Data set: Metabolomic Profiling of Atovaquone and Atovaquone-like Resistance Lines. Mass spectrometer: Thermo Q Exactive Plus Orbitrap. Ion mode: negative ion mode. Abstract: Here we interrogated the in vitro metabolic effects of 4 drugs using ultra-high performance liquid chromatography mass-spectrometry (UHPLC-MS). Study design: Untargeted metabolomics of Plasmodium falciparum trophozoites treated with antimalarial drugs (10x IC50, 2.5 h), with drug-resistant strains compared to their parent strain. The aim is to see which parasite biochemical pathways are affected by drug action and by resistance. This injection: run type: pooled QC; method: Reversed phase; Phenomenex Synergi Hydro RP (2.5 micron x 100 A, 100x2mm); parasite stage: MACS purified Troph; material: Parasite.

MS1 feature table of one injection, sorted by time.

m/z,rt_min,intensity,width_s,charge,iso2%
764.027,1.12,1.5e5,5,-,-
306.981,1.12,1.5e5,9,-,-
407.081,1.12,1.5e5,7,-,-
470.987,1.12,1.4e5,10,-,-
155.032,1.12,1.3e5,10,-,-
552.990,1.12,1.3e5,7,-,-
537.016,1.12,1.1e5,12,-,-
325.078,1.12,1.0e5,6,-,-
614.928,1.12,1.0e5,6,-,-
141.256,1.12,1.0e5,7,-,-
389.154,1.12,9.8e4,4,-,-
697.998,1.12,9.7e4,8,-,-
682.955,1.13,2.0e5,7,-,-
388.984,1.13,1.6e5,12,-,-
696.931,1.13,1.5e5,7,1,33
352.945,1.13,1.4e5,5,-,-
778.934,1.13,1.4e5,7,-,-
307.151,1.13,1.4e5,8,-,-
513.034,1.13,1.3e5,12,-,-
595.037,1.13,1.2e5,6,-,-
723.026,1.13,1.1e5,10,-,-
780.502,1.13,1.1e5,7,-,-
267.025,1.13,9.8e4,6,-,-
446.042,1.14,2.9e5,4,-,-
594.074,1.14,2.4e5,3,-,-
211.010,1.14,2.2e5,14,-,-
131.082,1.14,1.7e5,9,-,-
200.033,1.14,1.6e5,4,-,-
692.052,1.14,1.5e5,4,-,-
431.031,1.14,1.3e5,10,-,-
626.022,1.14,9.7e4,4,-,-
266.062,1.15,7.4e5,4,1,-
348.065,1.15,7.3e5,4,1,-
255.107,1.15,4.7e5,5,-,-
430.068,1.15,3.9e5,5,1,-
250.166,1.15,3.8e5,5,1,-
512.071,1.15,3.1e5,3,1,-
364.039,1.15,2.9e5,3,-,-
337.110,1.15,2.8e5,4,-,-
318.068,1.15,2.7e5,5,1,-
528.045,1.15,2.1e5,4,1,-
610.048,1.15,1.8e5,3,-,-
400.071,1.15,1.7e5,5,-,-
676.078,1.15,1.5e5,3,-,-
774.055,1.15,1.4e5,3,-,-
419.113,1.15,1.3e5,5,-,-
282.036,1.15,1.3e5,3,-,-
336.186,1.16,2.4e5,3,1,-
356.103,1.16,1.2e5,5,-,-
222.134,1.16,9.9e4,5,-,-
209.069,1.16,9.8e4,5,-,-
299.006,1.17,1.2e5,5,-,-
217.003,1.18,1.6e5,8,-,-
260.125,1.18,1.5e5,5,-,-
432.047,1.19,1.8e5,3,-,-
402.037,1.19,1.7e5,3,-,-
459.058,1.19,1.3e5,3,-,-
475.032,1.19,1.0e5,2,-,-
295.052,1.20,5.9e5,3,1,-
268.041,1.20,5.0e5,3,-,-
391.071,1.20,4.8e5,3,-,-
121.029,1.20,3.9e5,11,-,-
193.065,1.20,3.5e5,5,-,-
350.044,1.20,3.5e5,3,-,-
377.055,1.20,3.2e5,3,-,-
565.103,1.20,2.9e5,3,-,-
368.229,1.20,2.6e5,3,1,-
238.031,1.20,2.5e5,3,-,-
320.034,1.20,2.3e5,3,-,-
473.074,1.20,2.1e5,2,-,-
407.045,1.20,2.1e5,2,-,-
257.075,1.20,1.5e5,3,-,-
366.018,1.20,1.4e5,3,-,-
393.029,1.20,1.4e5,3,-,-
229.023,1.20,1.3e5,3,-,-
647.107,1.20,1.3e5,2,-,-
489.048,1.20,1.3e5,2,-,-
202.012,1.20,1.2e5,3,-,-
311.026,1.20,1.1e5,2,-,-
571.051,1.20,1.1e5,2,-,-
203.104,1.20,1.1e5,5,-,-
541.061,1.20,1.0e5,2,-,-
483.100,1.20,7.3e5,2,1,-
321.080,1.20,4.5e5,3,-,-
417.071,1.20,3.4e5,3,-,-
499.074,1.20,2.8e5,2,-,-
258.070,1.20,2.7e5,3,-,-
243.038,1.20,2.3e5,4,-,-
581.077,1.20,2.0e5,2,-,-
231.060,1.20,1.8e5,2,-,-
252.046,1.20,1.7e5,3,-,-
334.049,1.20,1.5e5,3,-,-
89.024,1.20,1.4e5,3,-,-
354.089,1.20,1.3e5,2,-,-
282.057,1.20,1.1e5,2,-,-
285.081,1.20,1.0e5,2,-,-
272.086,1.21,7.0e5,2,-,-
175.072,1.21,6.7e5,5,1,-
323.096,1.21,5.6e5,2,-,-
313.113,1.21,5.2e5,3,-,-
